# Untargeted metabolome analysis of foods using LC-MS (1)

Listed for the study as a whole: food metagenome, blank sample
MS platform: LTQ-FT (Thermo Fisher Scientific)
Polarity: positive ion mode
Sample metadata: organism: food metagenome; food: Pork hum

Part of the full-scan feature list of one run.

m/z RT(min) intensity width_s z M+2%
732.504 101.43 2.1e4 26 - -
858.631 101.43 1.6e4 22 - -
644.460 101.43 1.5e4 37 - -
453.318 101.48 1.2e5 14 1 -
448.363 101.48 7.0e4 14 - -
496.340 101.48 5.3e4 106 1 -
987.860 101.48 4.5e4 11 - -
1286.174 101.48 3.0e4 16 - -
413.323 101.48 3.0e4 13 - -
661.466 101.48 3.0e4 56 - -
431.337 101.48 2.9e4 14 - -
720.448 101.48 1.8e4 18 - -
659.448 101.48 1.7e4 24 - -
643.586 101.53 2.3e5 24 1 19
951.841 101.53 1.1e5 19 1 -
1250.150 101.53 1.0e5 16 1 -
750.586 101.53 6.8e4 18 - -
653.581 101.53 6.6e4 24 1 -
477.362 101.53 3.5e4 19 - -
965.812 101.53 3.4e4 22 - -
741.603 101.53 2.9e4 16 - -
1264.126 101.53 2.8e4 20 - -
516.970 101.53 2.6e4 36 - -
305.248 101.53 2.4e4 11 - -
725.474 101.53 1.9e4 33 - -
281.247 101.53 1.8e4 31 - -
775.453 101.53 1.6e4 27 - -
482.099 101.53 1.5e4 25 - -
754.547 101.59 1.2e5 85 - -
612.645 101.59 3.8e4 40 - -
959.669 101.59 2.9e4 29 - -
561.193 101.59 2.6e4 103 - -
747.089 101.59 2.4e4 35 - -
1014.865 101.59 2.3e4 16 - -
249.206 101.59 2.1e4 132 - -
748.526 101.59 1.7e4 27 - -
611.185 101.62 4.1e4 115 - -
1287.163 101.62 3.3e4 16 - -
631.494 101.66 3.8e4 25 1 -
695.540 101.66 3.2e4 26 - -
747.077 101.66 2.2e4 32 - -
438.377 101.66 1.4e4 19 - -
336.326 101.71 9.2e4 18 1 -
613.483 101.71 1.8e4 19 - -
845.085 101.71 1.6e4 24 - -
763.536 101.71 1.5e4 11 - -
561.387 101.76 2.7e4 11 - -
541.367 101.80 1.9e5 16 1 -
696.565 101.80 4.9e4 13 - -
563.353 101.80 4.3e4 10 - -
588.485 101.80 2.8e4 13 - -
654.424 101.80 2.3e4 13 - -
403.305 101.84 6.0e4 17 - -
571.434 101.84 5.9e4 23 1 -
794.553 101.84 4.0e4 43 - -
638.501 101.84 2.6e4 32 - -
972.619 101.84 1.5e4 13 - -
280.263 101.88 5.9e4 20 - -
592.547 101.88 2.8e4 23 1 -
614.488 101.88 1.6e4 27 - -
624.486 101.92 2.6e4 72 - -
726.563 101.92 1.6e4 29 - -
705.491 101.98 1.2e5 65 1 -
678.494 101.98 7.0e4 54 - -
643.455 101.98 4.6e4 50 - -
665.498 101.98 3.4e4 49 - -
679.482 101.98 3.2e4 78 - -
445.311 101.98 1.9e4 16 - -
954.842 101.98 1.6e4 18 - -
777.457 101.98 1.5e4 29 - -
613.687 101.98 1.4e4 31 - -
775.532 101.98 1.3e4 21 - -
612.574 102.04 4.4e4 19 - -
693.511 102.04 3.1e4 21 - -
774.506 102.04 2.7e4 29 - -
797.570 102.04 2.3e4 22 - -
625.557 102.10 9.9e4 22 1 -
716.567 102.10 7.1e4 51 1 -
798.584 102.10 3.7e4 26 1 -
852.596 102.10 3.0e4 26 - -
715.553 102.10 3.0e4 29 - -
198.185 102.15 2.9e4 172 - -
721.466 102.15 2.6e4 43 - -
255.232 102.24 2.1e5 16 1 -
880.804 102.24 5.3e4 8 - -
519.209 102.24 2.8e4 108 - -
580.422 102.24 2.7e4 19 - -
567.425 102.24 2.3e4 39 - -
724.467 102.24 1.6e4 37 - -
643.587 102.29 2.3e5 27 1 18
647.488 102.29 1.7e5 57 1 -
951.839 102.29 1.7e5 16 1 -
703.543 102.29 1.5e5 19 1 -
707.505 102.29 1.4e5 39 1 20
756.559 102.29 1.2e5 115 1 -
639.555 102.29 9.4e4 77 1 28
519.139 102.29 8.9e4 13 1 -
987.870 102.29 4.5e4 13 - -
612.640 102.29 4.0e4 33 - -
747.087 102.29 3.6e4 51 - -
723.476 102.29 3.5e4 46 - -
561.192 102.29 3.1e4 12 - -
749.530 102.29 2.0e4 23 - -
777.468 102.29 1.8e4 37 - -
696.456 102.29 1.7e4 22 - -
281.247 102.29 1.5e4 19 - -
697.460 102.29 1.3e4 15 - -
944.753 102.35 2.0e5 13 1 -
1250.146 102.35 1.4e5 20 1 75
267.268 102.35 1.4e5 20 - -
381.352 102.35 7.5e4 16 - -
545.384 102.35 5.7e4 23 - -
667.512 102.35 5.4e4 37 1 -
297.243 102.35 5.2e4 17 - -
562.951 102.35 5.1e4 27 - -
517.715 102.35 4.5e4 58 - -
1120.594 102.35 3.6e4 45 - -
677.026 102.35 3.4e4 28 - -
562.070 102.35 3.3e4 51 - -
516.970 102.35 3.3e4 30 - -
563.832 102.35 2.9e4 45 - -
560.320 102.35 2.7e4 57 - -
675.755 102.35 2.7e4 19 - -
610.565 102.35 2.6e4 149 - -
966.121 102.35 2.2e4 41 - -
1085.780 102.35 2.1e4 16 - -
1013.876 102.41 1.1e5 23 1 -
624.200 102.41 6.9e4 62 - -
723.597 102.41 6.9e4 15 - -
1065.777 102.41 4.0e4 21 - -
741.607 102.41 3.6e4 17 - -
268.265 102.41 3.2e4 19 - -
391.283 102.41 3.2e4 21 - -
477.360 102.41 2.9e4 19 - -
967.424 102.41 2.8e4 21 - -
1086.322 102.41 2.3e4 38 - -
542.405 102.47 5.7e4 26 - -
507.369 102.47 2.5e4 36 - -
774.612 102.47 1.7e4 38 - -
644.456 102.47 1.6e4 39 - -
610.184 102.53 7.4e4 115 - -
612.183 102.53 3.6e4 115 - -
729.556 102.53 2.4e4 16 - -
339.289 102.60 5.2e4 16 - -
1036.695 102.67 1.4e5 15 1 -
970.612 102.67 9.2e4 23 1 -
714.552 102.67 7.9e4 76 - -
547.398 102.67 6.2e4 27 1 -
796.572 102.67 4.7e4 89 1 -
1058.672 102.67 4.7e4 15 1 -
489.357 102.67 3.6e4 38 - -
417.278 102.67 2.9e4 31 - -
703.465 102.73 2.0e5 38 - -
710.562 102.73 1.5e5 30 1 -
768.563 102.73 6.5e4 39 1 -
352.320 102.73 4.5e4 20 - -
697.360 102.73 4.0e4 11 - -
962.240 102.73 2.7e4 26 - -
636.485 102.73 1.5e4 31 - -
413.305 102.73 1.4e4 15 - -
326.305 102.79 2.2e5 20 1 -
529.389 102.79 1.3e5 35 1 -
751.548 102.79 1.2e5 34 - -
794.553 102.79 9.1e4 34 1 -
427.299 102.79 7.9e4 24 - -
726.553 102.79 7.5e4 30 - -
649.505 102.79 7.4e4 35 1 -
766.580 102.79 7.3e4 38 - -
699.504 102.79 7.2e4 31 - -
765.565 102.79 6.7e4 31 - -
719.449 102.79 5.8e4 34 1 -
705.482 102.79 5.2e4 39 - -
782.581 102.79 4.5e4 34 1 -
701.534 102.79 2.4e4 27 - -
677.016 102.79 2.1e4 123 - -
561.191 102.79 2.0e4 31 - -
544.419 102.79 1.8e4 22 - -
955.840 102.79 1.5e4 31 - -
1072.325 102.79 1.4e4 19 - -
689.493 102.85 2.1e5 38 1 9
937.846 102.85 2.0e5 19 1 37
625.559 102.85 1.3e5 19 1 -
631.493 102.85 1.2e5 35 1 -
684.535 102.85 1.2e5 49 - -
780.566 102.85 7.9e4 31 1 -
997.797 102.85 6.5e4 16 - -
750.551 102.85 6.3e4 67 - -
699.583 102.85 4.1e4 36 - -
383.363 102.85 2.3e4 19 - -
1086.321 102.85 1.7e4 35 - -
771.580 102.93 8.3e4 85 - -
761.516 102.93 7.1e4 125 - -
639.546 102.93 4.6e4 16 1 -
784.598 102.93 3.4e4 97 - -
852.596 102.93 3.3e4 76 1 -
774.518 102.93 1.8e4 27 - -
758.575 102.93 1.5e4 75 - -
734.535 102.93 1.4e4 22 - -
692.509 102.99 8.0e4 27 1 -
281.248 102.99 6.4e4 19 - -
625.199 103.05 2.2e4 23 - -
728.580 103.11 2.0e4 38 - -
1088.314 103.11 1.7e4 34 - -
770.578 103.17 1.7e5 82 - -
762.517 103.17 2.8e4 101 - -
561.379 103.17 1.7e4 24 - -
592.418 103.17 1.7e4 24 - -
739.544 103.24 2.5e4 51 - -
785.599 103.24 2.1e4 52 1 -
742.601 103.24 1.4e4 28 - -
1049.824 103.31 1.5e5 17 1 -
518.405 103.31 1.2e5 20 1 -
1024.900 103.31 9.2e4 17 - -
509.346 103.31 7.5e4 24 1 -
737.535 103.31 6.7e4 13 - -
357.300 103.31 5.0e4 17 - -
755.543 103.31 4.6e4 13 - -
504.390 103.31 4.4e4 24 - -
517.717 103.31 2.2e4 47 - -
1124.115 103.31 2.1e4 47 - -
729.567 103.31 1.5e4 17 - -
663.484 103.39 7.7e4 44 1 -
563.395 103.39 3.5e4 29 - -
772.586 103.39 2.6e4 51 - -
661.465 103.39 2.4e4 39 1 -
557.418 103.39 2.3e4 17 - -
747.092 103.39 2.0e4 36 - -
727.569 103.39 1.9e4 20 - -
532.423 103.39 1.4e4 24 - -
1125.858 103.39 1.3e4 31 - -
776.542 103.45 2.0e5 33 1 -
645.472 103.45 9.3e4 201 1 -
764.570 103.45 6.3e4 33 1 -
733.534 103.45 5.1e4 32 1 -
732.516 103.45 1.6e4 35 - -
481.132 103.45 1.5e4 33 - -
708.544 103.51 2.4e5 32 1 -
701.440 103.51 1.1e5 33 1 -
627.462 103.51 6.8e4 33 1 -
545.384 103.51 4.9e4 32 1 -
721.534 103.51 3.7e4 28 1 -
763.538 103.51 1.4e4 27 - -
523.365 103.58 1.7e4 36 - -
526.411 103.65 1.4e4 50 - -
611.468 103.72 1.4e5 34 1 12
669.470 103.72 1.1e5 31 1 -
760.549 103.72 4.6e4 26 - -
665.497 103.72 3.0e4 87 1 -
577.411 103.79 2.6e4 19 - -
664.526 103.79 2.3e4 31 - -
1120.613 103.79 1.7e4 19 - -
661.471 103.84 1.8e4 74 - -
809.602 103.84 1.3e4 43 - -
646.527 103.90 2.2e4 32 - -
700.586 103.90 1.8e4 30 - -
668.603 103.90 1.3e4 38 - -
558.437 103.95 3.9e4 21 1 -
938.872 103.95 2.3e4 21 - -
632.504 103.95 1.9e4 22 - -
637.469 103.95 1.7e4 18 - -
772.595 103.95 1.5e4 26 - -
763.529 103.95 1.3e4 36 - -
509.346 104.02 7.8e4 18 1 -
518.405 104.02 6.6e4 22 1 -
504.388 104.02 2.7e4 22 - -
964.828 104.02 2.6e4 18 - -
544.416 104.02 1.7e4 18 - -
967.414 104.02 1.7e4 61 - -
1106.744 104.09 5.9e4 19 1 -
834.587 104.09 2.3e4 68 1 -
227.125 104.09 1.4e4 94 - -
752.569 104.14 2.3e5 56 1 30
743.506 104.14 6.8e4 56 1 -
588.447 104.14 5.9e4 18 1 -
711.567 104.14 4.5e4 79 - -
767.591 104.14 3.2e4 52 - -
574.431 104.14 2.7e4 25 - -
579.386 104.14 1.9e4 14 - -
822.609 104.14 1.6e4 52 - -
602.467 104.14 1.5e4 11 - -
1062.716 104.21 1.2e5 21 1 -
738.550 104.21 7.1e4 70 1 -
1076.734 104.21 6.1e4 21 1 -
1067.675 104.21 4.8e4 14 - -
791.581 104.21 2.0e4 44 - -
1018.690 104.27 1.9e5 18 1 23
688.537 104.27 1.9e5 46 - -
674.521 104.27 1.4e5 42 1 -
679.478 104.27 1.2e5 60 - -
1023.643 104.27 8.1e4 18 - -
689.552 104.27 6.9e4 33 - -
633.562 104.27 6.8e4 18 1 -
1039.619 104.27 5.6e4 18 1 -
672.541 104.27 3.6e4 23 - -
1083.648 104.27 3.4e4 21 - -
621.475 104.27 2.7e4 70 - -
638.508 104.27 2.0e4 50 1 -
648.491 104.27 2.0e4 30 - -
864.269 104.27 1.8e4 40 1 56
690.476 104.27 1.7e4 22 - -
271.188 104.27 1.5e4 56 - -
644.466 104.27 1.4e4 36 - -
1032.706 104.33 1.1e5 18 1 29
692.508 104.33 1.0e5 52 1 -
702.549 104.33 4.9e4 60 - -
727.551 104.33 2.7e4 41 - -
728.571 104.33 2.2e4 50 - -
724.551 104.33 1.6e4 22 - -
988.678 104.38 1.5e5 19 1 18
979.616 104.38 1.4e5 19 1 -
995.591 104.38 9.2e4 19 1 -
459.384 104.38 4.3e4 23 - -
500.410 104.38 2.9e4 20 - -
441.373 104.38 2.9e4 23 - -
667.458 104.38 2.5e4 45 - -
643.455 104.38 2.4e4 45 - -
796.572 104.38 2.2e4 62 - -
594.437 104.38 1.7e4 32 - -
638.501 104.38 1.7e4 42 - -
944.652 104.45 2.0e5 20 1 15
935.592 104.45 1.7e5 20 1 -
951.568 104.45 9.0e4 20 1 -
676.518 104.45 8.4e4 49 1 -
958.670 104.45 2.8e4 15 - -
643.462 104.45 1.7e4 45 - -
600.445 104.45 1.6e4 16 - -
891.565 104.52 1.8e5 21 1 -
907.540 104.52 8.1e4 21 - -
716.564 104.52 5.6e4 70 1 -
612.644 104.52 2.2e4 108 - -
836.594 104.52 1.3e4 38 - -
847.540 104.59 1.8e5 25 1 -
714.552 104.59 1.5e5 52 - -
863.513 104.59 9.2e4 17 1 -
858.603 104.59 3.9e4 18 - -
733.536 104.59 3.6e4 26 1 -
723.543 104.59 2.6e4 22 - -
803.513 104.67 1.5e5 26 1 -
759.485 104.67 1.4e5 26 1 -
256.263 104.67 1.1e5 26 1 -
708.548 104.67 7.5e4 30 - -
681.498 104.67 6.0e4 18 - -
819.488 104.67 5.7e4 18 - -
776.539 104.67 5.6e4 35 1 -
755.515 104.67 5.3e4 18 - -
1066.754 104.67 4.5e4 18 - -
297.290 104.67 4.3e4 18 - -
826.589 104.67 4.0e4 18 - -
729.575 104.67 1.3e4 28 - -
523.361 104.74 1.4e5 18 1 -
715.464 104.74 9.3e4 18 - -
769.545 104.74 9.0e4 22 - -
518.406 104.74 8.6e4 22 1 -
1022.724 104.74 8.4e4 18 - -
710.492 104.74 8.2e4 18 - -
568.549 104.74 7.8e4 22 - -
780.572 104.74 6.8e4 26 - -
701.443 104.74 5.4e4 26 - -
532.419 104.74 3.9e4 18 - -
964.821 104.74 3.6e4 64 - -
713.592 104.74 2.9e4 31 - -
797.583 104.74 1.6e4 55 - -
666.602 104.82 1.6e5 22 1 -
724.521 104.82 1.6e5 22 1 -
737.571 104.82 6.0e4 26 - -
658.528 104.82 3.1e4 56 - -
736.555 104.82 1.8e4 45 - -
705.476 104.89 2.4e5 22 1 -
937.862 104.89 1.7e5 13 - -
631.494 104.89 1.3e5 22 - -
700.531 104.89 1.3e5 41 1 -
643.588 104.89 1.1e5 17 1 -
653.572 104.89 9.6e4 17 1 -
531.402 104.89 5.8e4 32 - -
649.508 104.89 3.2e4 22 - -
935.674 104.96 1.4e5 19 - -
562.950 104.96 5.2e4 60 - -
962.242 104.96 4.5e4 68 - -
561.193 104.96 4.2e4 60 - -
517.714 104.96 4.1e4 56 - -
1120.622 104.96 3.7e4 35 - -
967.423 104.96 3.2e4 32 - -
750.202 104.96 2.9e4 71 - -
675.752 104.96 2.7e4 40 - -
673.212 104.96 2.5e4 45 - -
841.131 104.96 1.7e4 31 - -
747.092 105.03 2.9e4 45 - -
183.086 105.13 1.0e5 12 - -
959.671 105.13 4.3e4 60 - -
560.756 105.13 2.5e4 45 - -
303.883 105.27 1.7e4 18 - -
